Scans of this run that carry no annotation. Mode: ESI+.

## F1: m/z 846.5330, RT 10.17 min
228.120; 575 / 271.165; 627 / 479.250; 557 / 507.277; 679 / 523.277; 1184 / 678.163; 610 / 825.568; 801 / 842.582; 2160 / 843.588; 1150 / 846.524; 10000

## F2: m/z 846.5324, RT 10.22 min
259.129; 622 / 271.154; 1037 / 331.174; 747 / 507.287; 643 / 523.241; 747 / 807.992; 830 / 809.050; 643 / 825.553; 975 / 842.567; 2322 / 846.526; 10000

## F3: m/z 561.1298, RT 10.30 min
559.133; 10000 / 561.132; 3291

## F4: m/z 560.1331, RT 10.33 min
133.081; 752 / 223.064; 774 / 224.062; 661 / 225.057; 1048 / 227.041; 830 / 233.185; 725 / 357.069; 984 / 373.102; 1090 / 374.103; 1836 / 560.138; 10000

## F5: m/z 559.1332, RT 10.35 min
89.056; 1090 / 133.083; 1031 / 223.064; 1576 / 225.058; 1090 / 226.046; 1100 / 301.059; 1100 / 371.103; 1288 / 373.099; 2358 / 374.099; 1338 / 559.134; 10000

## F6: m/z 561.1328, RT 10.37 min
89.056; 1956 / 113.125; 1071 / 133.082; 2466 / 147.082; 1259 / 177.114; 1871 / 278.219; 919 / 474.778; 782 / 559.133; 10000 / 559.384; 4387 / 561.135; 2347

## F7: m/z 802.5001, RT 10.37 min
133.086; 398 / 199.090; 388 / 287.148; 1144 / 361.257; 438 / 375.201; 468 / 439.263; 348 / 596.325; 348 / 798.546; 865 / 800.991; 348 / 802.502; 10000

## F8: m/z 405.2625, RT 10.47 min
223.064; 1494 / 224.064; 754 / 225.043; 1796 / 226.049; 374 / 297.084; 1339 / 298.086; 285 / 299.063; 1327 / 300.065; 561 / 301.061; 282 / 405.262; 10000

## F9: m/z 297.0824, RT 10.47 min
225.044; 2744 / 226.046; 3015 / 227.021; 1522 / 266.998; 8613 / 268.995; 2473 / 281.055; 2310 / 282.048; 1494 / 283.032; 10000 / 284.029; 1820 / 285.027; 2065

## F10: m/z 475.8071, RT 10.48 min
133.083; 7974 / 163.111; 5405 / 165.086; 8921 / 233.191; 6216 / 276.160; 6353 / 408.757; 10000 / 409.240; 7432 / 459.280; 6484 / 467.313; 7705 / 468.300; 6216

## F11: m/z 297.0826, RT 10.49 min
225.042; 4678 / 227.019; 995 / 265.020; 2007 / 267.000; 5190 / 267.997; 1294 / 281.052; 3831 / 282.050; 2322 / 283.031; 10000 / 284.031; 2339 / 297.085; 1874

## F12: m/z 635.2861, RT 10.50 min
403.156; 427 / 474.212; 630 / 547.269; 853 / 561.251; 453 / 575.269; 1604 / 576.267; 934 / 577.274; 440 / 607.288; 812 / 618.399; 379 / 635.289; 10000

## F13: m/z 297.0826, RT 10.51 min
134.033; 2064 / 225.043; 6377 / 226.048; 2111 / 256.912; 2247 / 265.010; 2202 / 281.052; 7065 / 282.053; 2064 / 283.030; 10000 / 285.033; 2339 / 297.079; 3806

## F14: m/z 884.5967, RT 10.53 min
121.063; 1785 / 133.080; 984 / 147.075; 1144 / 149.094; 938 / 177.110; 870 / 233.183; 2517 / 277.225; 2059 / 713.492; 892 / 867.556; 1670 / 884.604; 10000

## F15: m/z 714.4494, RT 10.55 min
171.062; 528 / 185.075; 332 / 199.092; 489 / 243.122; 332 / 262.100; 300 / 331.173; 313 / 435.225; 346 / 710.495; 469 / 711.501; 267 / 714.449; 10000

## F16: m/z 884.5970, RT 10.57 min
89.055; 1057 / 121.060; 1118 / 133.085; 1219 / 147.081; 1057 / 177.114; 1788 / 233.192; 854 / 313.273; 1077 / 867.577; 833 / 868.559; 1016 / 884.593; 10000

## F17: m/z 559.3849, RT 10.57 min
89.054; 3115 / 121.063; 4836 / 133.086; 3210 / 177.113; 4141 / 221.134; 2651 / 233.189; 3162 / 277.218; 2651 / 447.247; 3069 / 515.340; 2605 / 559.390; 10000

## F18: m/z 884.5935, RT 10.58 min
89.058; 766 / 127.037; 479 / 133.084; 2052 / 233.182; 547 / 243.120; 438 / 277.216; 1122 / 479.250; 520 / 587.480; 493 / 867.576; 1313 / 884.593; 10000

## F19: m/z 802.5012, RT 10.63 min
87.044; 378 / 375.201; 387 / 552.298; 378 / 757.529; 387 / 781.515; 357 / 797.535; 467 / 798.546; 984 / 799.554; 854 / 800.543; 378 / 802.503; 10000

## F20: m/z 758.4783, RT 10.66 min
171.064; 280 / 177.113; 317 / 215.084; 451 / 419.226; 359 / 507.281; 402 / 737.476; 286 / 754.518; 457 / 755.543; 487 / 756.526; 371 / 758.477; 10000

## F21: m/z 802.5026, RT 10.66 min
133.086; 554 / 243.121; 510 / 259.129; 380 / 275.212; 380 / 287.151; 532 / 331.174; 695 / 689.368; 380 / 798.552; 879 / 800.491; 532 / 802.504; 10000

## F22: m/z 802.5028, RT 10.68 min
145.063; 364 / 171.063; 512 / 277.217; 489 / 306.135; 398 / 375.203; 410 / 781.521; 637 / 798.544; 2777 / 799.569; 648 / 800.559; 432 / 802.503; 10000

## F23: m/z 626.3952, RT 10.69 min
171.057; 461 / 199.092; 311 / 215.087; 504 / 218.071; 311 / 287.145; 322 / 375.202; 263 / 391.191; 274 / 553.297; 284 / 623.449; 290 / 626.396; 10000

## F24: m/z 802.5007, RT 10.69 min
127.033; 344 / 171.061; 294 / 243.125; 344 / 251.086; 301 / 261.096; 330 / 463.260; 366 / 798.553; 1198 / 799.467; 294 / 799.554; 703 / 802.499; 10000

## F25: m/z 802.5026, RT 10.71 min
171.059; 448 / 183.100; 490 / 215.087; 863 / 301.157; 405 / 375.196; 586 / 435.196; 437 / 729.391; 522 / 798.532; 1013 / 799.548; 703 / 802.501; 10000

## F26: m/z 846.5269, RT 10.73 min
107.054; 505 / 199.094; 656 / 344.227; 424 / 518.793; 519 / 582.115; 697 / 713.443; 505 / 773.428; 505 / 842.576; 1941 / 843.573; 861 / 846.524; 10000

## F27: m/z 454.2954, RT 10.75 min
121.063; 3618 / 144.076; 2312 / 147.079; 2161 / 177.124; 2010 / 188.107; 2815 / 277.209; 1709 / 389.211; 3015 / 389.708; 1859 / 451.297; 10000 / 452.292; 2261

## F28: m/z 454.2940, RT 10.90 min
133.087; 4714 / 172.068; 6284 / 317.216; 4856 / 326.211; 5859 / 355.061; 5142 / 389.727; 6572 / 435.329; 5288 / 445.291; 7715 / 451.287; 10000 / 452.303; 4856

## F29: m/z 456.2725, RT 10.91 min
89.058; 2251 / 144.078; 1218 / 177.123; 959 / 188.082; 1181 / 226.114; 1107 / 254.140; 1070 / 277.213; 1439 / 285.009; 1218 / 389.714; 996 / 456.276; 10000

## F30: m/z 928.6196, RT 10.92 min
133.082; 2350 / 148.077; 1198 / 163.115; 1290 / 233.186; 2720 / 302.207; 1890 / 313.276; 1383 / 391.212; 2074 / 434.098; 1245 / 911.593; 1890 / 928.628; 10000

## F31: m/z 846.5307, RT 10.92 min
133.082; 597 / 221.139; 535 / 375.203; 535 / 611.329; 660 / 713.435; 739 / 807.997; 912 / 825.538; 629 / 842.562; 1053 / 843.593; 1116 / 846.529; 10000

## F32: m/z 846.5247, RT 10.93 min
90.056; 644 / 133.084; 588 / 199.095; 938 / 507.282; 686 / 713.429; 644 / 713.492; 770 / 808.004; 966 / 842.584; 1330 / 843.578; 798 / 846.525; 10000

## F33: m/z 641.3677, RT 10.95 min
173.013; 936 / 215.141; 787 / 258.982; 824 / 303.123; 787 / 402.757; 1049 / 445.789; 974 / 515.352; 861 / 633.432; 974 / 639.385; 4082 / 641.373; 10000

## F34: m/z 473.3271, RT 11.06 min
89.055; 3032 / 121.063; 4072 / 122.065; 3257 / 133.081; 10000 / 147.078; 2578 / 177.109; 3303 / 233.192; 3665 / 359.209; 7104 / 467.290; 3303 / 471.338; 8599

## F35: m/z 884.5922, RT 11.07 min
87.041; 949 / 89.053; 1241 / 133.084; 1752 / 233.188; 1445 / 234.195; 774 / 277.214; 1519 / 867.568; 2292 / 868.508; 642 / 868.594; 730 / 884.592; 10000

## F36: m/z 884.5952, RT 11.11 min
89.056; 1307 / 133.082; 1796 / 147.083; 809 / 165.090; 809 / 177.110; 1189 / 178.111; 630 / 233.192; 2747 / 277.219; 1427 / 867.562; 1070 / 884.595; 10000

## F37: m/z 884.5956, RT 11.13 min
87.040; 418 / 89.056; 955 / 121.064; 601 / 135.079; 601 / 177.111; 729 / 233.193; 794 / 277.218; 708 / 278.249; 504 / 867.569; 783 / 884.597; 10000

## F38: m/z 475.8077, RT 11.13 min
89.056; 5439 / 121.067; 3530 / 133.085; 5146 / 165.091; 3381 / 177.110; 3381 / 188.101; 4265 / 277.214; 4192 / 278.219; 3896 / 451.231; 4927 / 459.287; 10000

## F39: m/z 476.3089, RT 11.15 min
121.063; 4773 / 133.084; 8066 / 166.087; 5229 / 177.111; 6592 / 298.173; 4658 / 307.130; 4658 / 408.744; 5112 / 411.233; 8408 / 459.282; 10000 / 476.309; 8066

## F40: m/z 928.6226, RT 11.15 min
177.119; 958 / 233.191; 3130 / 460.732; 958 / 757.464; 1981 / 773.091; 1054 / 851.494; 1054 / 911.593; 1981 / 912.551; 1342 / 924.004; 2333 / 928.617; 10000

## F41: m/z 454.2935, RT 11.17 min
210.129; 1791 / 225.043; 10000 / 232.133; 3135 / 235.119; 2886 / 392.704; 1642 / 409.907; 1791 / 442.799; 1642 / 451.232; 1692 / 451.298; 10000 / 452.295; 1791

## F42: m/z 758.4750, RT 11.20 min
171.071; 275 / 188.064; 247 / 243.124; 319 / 331.173; 379 / 479.244; 258 / 523.288; 319 / 685.393; 385 / 754.518; 824 / 755.552; 506 / 758.476; 10000

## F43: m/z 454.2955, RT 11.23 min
89.054; 6113 / 113.133; 4722 / 147.079; 6943 / 233.190; 6250 / 247.213; 5000 / 296.194; 5137 / 304.701; 7778 / 326.215; 4861 / 446.272; 10000 / 451.295; 5278

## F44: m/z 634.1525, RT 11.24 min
223.061; 1165 / 225.063; 799 / 287.011; 854 / 299.059; 1003 / 301.058; 1112 / 357.066; 935 / 372.105; 1599 / 373.105; 1348 / 374.102; 1017 / 634.154; 10000

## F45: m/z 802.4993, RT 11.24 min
171.063; 288 / 232.097; 301 / 243.112; 262 / 463.254; 320 / 551.303; 425 / 567.281; 327 / 798.553; 1340 / 799.515; 373 / 799.554; 608 / 802.503; 10000

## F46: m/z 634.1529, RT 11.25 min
225.043; 1126 / 301.061; 847 / 356.070; 1004 / 357.069; 797 / 358.066; 1004 / 372.101; 977 / 373.104; 1258 / 374.098; 1335 / 375.096; 788 / 634.153; 10000

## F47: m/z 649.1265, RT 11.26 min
87.039; 1244 / 89.055; 4268 / 133.083; 4951 / 177.113; 2244 / 233.188; 2122 / 277.217; 1635 / 278.223; 2000 / 303.234; 1171 / 647.440; 3877 / 649.124; 10000

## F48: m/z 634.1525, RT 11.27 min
223.065; 764 / 225.044; 1332 / 300.065; 702 / 301.059; 949 / 357.070; 821 / 372.101; 944 / 373.097; 821 / 374.103; 1067 / 375.102; 963 / 634.152; 10000

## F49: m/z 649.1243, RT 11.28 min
89.056; 3105 / 133.086; 2864 / 135.079; 2178 / 149.130; 2379 / 177.111; 3708 / 233.186; 2419 / 234.188; 1976 / 278.238; 2742 / 647.428; 4517 / 649.117; 10000

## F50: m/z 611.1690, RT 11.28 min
223.068; 1893 / 285.013; 5093 / 299.061; 5308 / 355.068; 10000 / 356.068; 4268 / 357.072; 1893 / 371.099; 6479 / 372.104; 5093 / 445.124; 3147 / 447.121; 2427

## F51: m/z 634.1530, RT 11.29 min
227.045; 1522 / 287.003; 1076 / 289.010; 1214 / 355.070; 737 / 356.055; 615 / 357.073; 1290 / 358.073; 1429 / 373.100; 1598 / 374.096; 1444 / 634.151; 10000

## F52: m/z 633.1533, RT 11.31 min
223.061; 1177 / 225.035; 1203 / 286.008; 1925 / 299.064; 1390 / 300.062; 1203 / 301.060; 1898 / 372.104; 2059 / 373.103; 3049 / 430.084; 1230 / 633.153; 10000

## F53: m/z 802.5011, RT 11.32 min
87.045; 414 / 133.083; 349 / 247.107; 307 / 463.253; 670 / 551.305; 620 / 798.569; 870 / 799.483; 307 / 799.548; 763 / 800.531; 506 / 802.502; 10000

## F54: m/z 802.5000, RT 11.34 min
133.081; 404 / 166.096; 332 / 184.071; 411 / 199.098; 388 / 232.097; 364 / 233.187; 435 / 463.250; 332 / 798.544; 1274 / 799.548; 546 / 802.503; 10000

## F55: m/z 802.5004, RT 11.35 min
184.071; 307 / 188.068; 278 / 199.094; 329 / 303.142; 373 / 375.201; 336 / 669.419; 336 / 729.400; 541 / 798.549; 1162 / 799.550; 395 / 802.501; 10000

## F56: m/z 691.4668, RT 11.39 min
133.085; 3853 / 177.115; 4370 / 277.210; 3853 / 402.967; 4148 / 415.024; 3186 / 489.059; 3110 / 505.087; 2964 / 625.333; 3037 / 637.090; 2964 / 691.472; 10000

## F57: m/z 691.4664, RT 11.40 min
121.064; 2686 / 177.106; 4563 / 233.186; 2954 / 277.219; 3691 / 321.250; 2686 / 441.288; 2751 / 489.087; 2349 / 579.335; 2954 / 625.396; 2551 / 691.473; 10000

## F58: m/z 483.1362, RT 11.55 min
225.046; 2375 / 233.187; 2266 / 277.208; 1326 / 285.023; 1713 / 298.087; 1741 / 301.055; 2625 / 359.210; 1381 / 373.099; 2292 / 481.262; 4834 / 483.132; 10000

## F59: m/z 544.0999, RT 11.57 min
131.065; 1420 / 133.085; 1480 / 188.098; 1361 / 225.063; 2041 / 226.049; 1332 / 232.124; 1332 / 326.213; 1628 / 533.334; 2751 / 541.854; 1598 / 544.103; 10000

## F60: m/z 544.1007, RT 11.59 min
166.088; 3714 / 214.118; 1912 / 227.044; 5409 / 233.185; 3387 / 234.193; 2403 / 302.056; 1912 / 347.963; 2294 / 539.403; 2567 / 542.345; 2786 / 544.099; 10000

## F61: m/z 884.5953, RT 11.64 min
89.055; 855 / 121.062; 1241 / 133.083; 1945 / 175.097; 745 / 233.183; 690 / 277.217; 1379 / 715.461; 745 / 867.571; 1117 / 868.578; 993 / 884.593; 10000

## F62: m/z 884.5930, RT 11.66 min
89.053; 756 / 130.080; 383 / 133.084; 964 / 233.187; 1720 / 277.216; 1807 / 479.252; 493 / 713.444; 1161 / 867.561; 1348 / 868.571; 504 / 884.600; 10000

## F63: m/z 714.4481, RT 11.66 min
250.252; 388 / 262.254; 2287 / 280.273; 334 / 287.147; 326 / 516.478; 839 / 534.493; 1374 / 696.532; 982 / 697.539; 357 / 711.505; 462 / 714.447; 10000

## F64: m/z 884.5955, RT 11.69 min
89.056; 665 / 121.049; 623 / 133.083; 1357 / 135.076; 679 / 233.190; 914 / 277.215; 1053 / 523.272; 637 / 713.449; 1842 / 867.567; 582 / 884.597; 10000

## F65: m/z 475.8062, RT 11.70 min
89.056; 6436 / 121.063; 6733 / 133.081; 7031 / 177.111; 10000 / 277.216; 8315 / 408.745; 5645 / 459.281; 9604 / 464.808; 7427 / 467.787; 6733 / 468.302; 5444

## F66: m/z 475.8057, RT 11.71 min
89.056; 10000 / 133.085; 7349 / 166.090; 7949 / 254.142; 5127 / 277.221; 5469 / 411.234; 4785 / 411.718; 4956 / 459.280; 6753 / 467.307; 5981 / 473.324; 5898

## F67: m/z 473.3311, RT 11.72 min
121.061; 3333 / 133.082; 4517 / 233.189; 4604 / 235.134; 2632 / 277.218; 5527 / 359.211; 10000 / 408.752; 2808 / 411.228; 3333 / 459.277; 2983 / 467.301; 4343

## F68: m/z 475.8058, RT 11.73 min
121.063; 4700 / 134.075; 5200 / 166.093; 6401 / 177.107; 7002 / 210.116; 6099 / 408.755; 6299 / 411.227; 10000 / 459.267; 7798 / 465.315; 5601 / 467.297; 6201

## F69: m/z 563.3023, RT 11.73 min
405.207; 491 / 419.231; 627 / 433.201; 522 / 434.249; 404 / 435.254; 737 / 447.219; 1356 / 461.234; 386 / 535.306; 900 / 560.395; 476 / 563.304; 10000

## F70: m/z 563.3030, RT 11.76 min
405.213; 290 / 433.206; 505 / 433.241; 270 / 435.253; 551 / 447.219; 1008 / 448.217; 278 / 535.300; 409 / 560.387; 334 / 561.388; 237 / 563.303; 10000

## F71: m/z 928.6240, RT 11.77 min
89.057; 1864 / 149.093; 1775 / 165.090; 1420 / 233.193; 2041 / 277.216; 1598 / 545.247; 1716 / 757.475; 2573 / 881.152; 947 / 912.607; 1361 / 928.619; 10000

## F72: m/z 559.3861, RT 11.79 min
165.086; 2766 / 177.109; 4529 / 277.213; 3584 / 433.196; 3081 / 434.248; 3333 / 435.254; 3835 / 447.219; 9243 / 447.259; 3020 / 448.261; 3396 / 559.390; 10000

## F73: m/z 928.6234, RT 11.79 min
121.061; 765 / 177.112; 601 / 233.185; 892 / 278.214; 638 / 453.306; 838 / 757.482; 1603 / 758.474; 820 / 911.584; 1221 / 926.429; 656 / 928.625; 10000

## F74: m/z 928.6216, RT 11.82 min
89.056; 2566 / 90.058; 1243 / 133.086; 1683 / 176.135; 1062 / 233.192; 1477 / 757.475; 2150 / 801.509; 881 / 924.011; 984 / 926.666; 2668 / 928.622; 10000

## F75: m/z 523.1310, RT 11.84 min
177.115; 3650 / 243.129; 2619 / 301.164; 2619 / 322.246; 3016 / 495.273; 2936 / 503.311; 3807 / 513.372; 2857 / 520.337; 4524 / 521.272; 2857 / 521.312; 10000

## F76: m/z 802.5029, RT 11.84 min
271.143; 293 / 287.145; 494 / 391.194; 293 / 523.277; 463 / 551.318; 299 / 567.307; 433 / 781.525; 415 / 798.553; 969 / 800.559; 488 / 802.501; 10000

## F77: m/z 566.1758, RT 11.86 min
167.054; 1824 / 281.049; 1464 / 299.063; 10000 / 300.063; 4358 / 344.976; 1149 / 415.040; 1543 / 503.110; 6577 / 504.108; 2106 / 505.100; 1476 / 563.305; 1982

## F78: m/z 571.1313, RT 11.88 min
89.055; 2469 / 133.083; 2654 / 147.079; 1794 / 149.092; 1626 / 233.191; 5981 / 277.216; 3850 / 299.063; 2255 / 301.062; 2316 / 559.380; 6704 / 571.131; 10000

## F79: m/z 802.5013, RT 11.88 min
134.090; 425 / 199.090; 677 / 272.158; 439 / 463.257; 432 / 669.410; 540 / 729.427; 360 / 798.557; 1347 / 799.504; 454 / 799.558; 540 / 802.503; 10000

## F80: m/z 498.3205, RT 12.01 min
89.055; 1981 / 113.136; 747 / 133.081; 701 / 165.089; 1067 / 177.117; 808 / 195.120; 656 / 277.215; 869 / 489.309; 1082 / 495.321; 10000 / 496.323; 2347

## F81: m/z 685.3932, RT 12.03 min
223.064; 3442 / 225.047; 2766 / 355.070; 4724 / 359.032; 4358 / 371.103; 2808 / 372.105; 2524 / 429.096; 2349 / 445.123; 2443 / 683.402; 2456 / 685.397; 10000

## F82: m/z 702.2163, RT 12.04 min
223.064; 4680 / 225.044; 5215 / 285.010; 3191 / 297.084; 2795 / 299.062; 6172 / 355.073; 5674 / 359.029; 2954 / 371.104; 10000 / 372.104; 3813 / 445.123; 4124

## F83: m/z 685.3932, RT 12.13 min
115.073; 464 / 185.024; 646 / 258.992; 629 / 273.023; 596 / 415.162; 563 / 572.842; 546 / 625.397; 1043 / 683.230; 563 / 683.387; 2169 / 685.400; 10000

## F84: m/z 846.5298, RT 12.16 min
133.082; 366 / 199.092; 784 / 441.302; 549 / 507.274; 506 / 713.438; 558 / 808.015; 462 / 842.571; 1603 / 843.577; 732 / 844.886; 349 / 846.532; 10000

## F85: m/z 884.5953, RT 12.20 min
89.056; 733 / 121.064; 537 / 133.081; 839 / 233.189; 952 / 277.216; 590 / 713.449; 2546 / 714.456; 862 / 715.457; 544 / 867.546; 748 / 884.595; 10000

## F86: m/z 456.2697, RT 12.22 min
133.102; 1346 / 160.126; 1279 / 166.086; 2155 / 188.101; 1482 / 260.168; 1044 / 277.215; 1549 / 282.187; 1212 / 387.958; 1179 / 389.252; 977 / 456.268; 10000

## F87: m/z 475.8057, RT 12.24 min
133.084; 10000 / 191.105; 3662 / 233.188; 8237 / 243.148; 4297 / 254.147; 3169 / 277.221; 4719 / 408.743; 4084 / 411.227; 4365 / 459.311; 3381 / 465.312; 3169

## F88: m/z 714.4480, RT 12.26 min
171.058; 254 / 243.120; 231 / 246.107; 201 / 287.147; 184 / 375.200; 261 / 641.340; 186 / 710.500; 387 / 711.491; 372 / 712.502; 226 / 714.450; 10000

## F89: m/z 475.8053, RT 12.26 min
89.057; 9639 / 121.065; 6846 / 133.084; 10000 / 177.111; 5586 / 188.099; 6216 / 234.193; 5586 / 407.213; 7295 / 408.753; 7656 / 459.284; 7476 / 467.302; 7119

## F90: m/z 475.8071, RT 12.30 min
89.056; 3955 / 113.127; 3052 / 133.082; 7290 / 233.189; 10000 / 353.221; 3052 / 411.238; 3784 / 451.239; 3276 / 459.283; 4915 / 464.817; 4124 / 467.289; 5986

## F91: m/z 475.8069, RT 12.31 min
89.054; 4917 / 113.130; 3606 / 121.060; 3496 / 133.083; 4043 / 276.156; 3552 / 408.753; 6885 / 411.232; 10000 / 459.280; 7266 / 465.313; 3879 / 467.291; 6230

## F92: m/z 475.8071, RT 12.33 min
113.128; 6138 / 121.062; 4622 / 133.083; 10000 / 166.085; 3723 / 177.114; 7378 / 221.134; 7861 / 277.218; 4827 / 411.227; 5586 / 459.271; 6621 / 467.294; 4551

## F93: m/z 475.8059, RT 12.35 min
89.053; 4570 / 133.081; 3765 / 188.099; 4463 / 232.128; 3655 / 309.099; 3064 / 411.228; 10000 / 411.728; 4946 / 459.288; 6182 / 467.288; 3818 / 475.800; 3171

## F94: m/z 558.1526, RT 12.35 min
133.082; 2591 / 224.067; 1514 / 225.044; 2262 / 299.064; 1624 / 301.061; 1935 / 357.073; 1843 / 373.100; 1807 / 447.264; 1606 / 555.309; 2664 / 558.150; 10000

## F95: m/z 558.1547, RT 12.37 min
89.056; 1324 / 225.060; 1057 / 227.041; 1931 / 233.189; 1045 / 277.216; 1348 / 301.066; 1628 / 358.069; 1531 / 373.103; 2041 / 374.097; 1433 / 558.152; 10000

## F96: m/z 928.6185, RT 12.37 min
89.056; 1396 / 133.083; 1879 / 233.195; 1903 / 234.193; 1396 / 277.213; 1752 / 757.473; 6548 / 758.467; 2512 / 911.592; 1498 / 926.652; 1599 / 928.623; 10000

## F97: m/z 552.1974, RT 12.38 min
223.064; 6714 / 225.043; 3813 / 285.010; 2172 / 297.083; 3052 / 299.063; 6948 / 355.070; 4377 / 357.070; 2534 / 359.031; 2534 / 371.102; 10000 / 372.104; 4612

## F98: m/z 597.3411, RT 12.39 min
223.062; 1779 / 225.042; 4705 / 281.053; 1305 / 297.087; 3210 / 299.062; 10000 / 300.062; 2432 / 301.059; 1537 / 355.070; 4053 / 595.345; 3020 / 597.342; 9546

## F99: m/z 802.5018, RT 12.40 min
199.093; 370 / 271.153; 266 / 272.152; 380 / 463.246; 359 / 479.251; 250 / 551.297; 318 / 781.521; 266 / 798.541; 849 / 799.541; 490 / 802.498; 10000

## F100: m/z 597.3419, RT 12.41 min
223.063; 3015 / 225.043; 4170 / 281.050; 2053 / 297.085; 4265 / 299.061; 9839 / 300.066; 2339 / 355.070; 4456 / 356.068; 2423 / 595.352; 2942 / 597.340; 10000

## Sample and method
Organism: Citrus sinensis
MS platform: maXis 4G
Study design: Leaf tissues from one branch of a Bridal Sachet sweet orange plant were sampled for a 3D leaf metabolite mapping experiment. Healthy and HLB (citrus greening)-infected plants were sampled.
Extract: ethanol (100%)
Material: leaf
Dataset: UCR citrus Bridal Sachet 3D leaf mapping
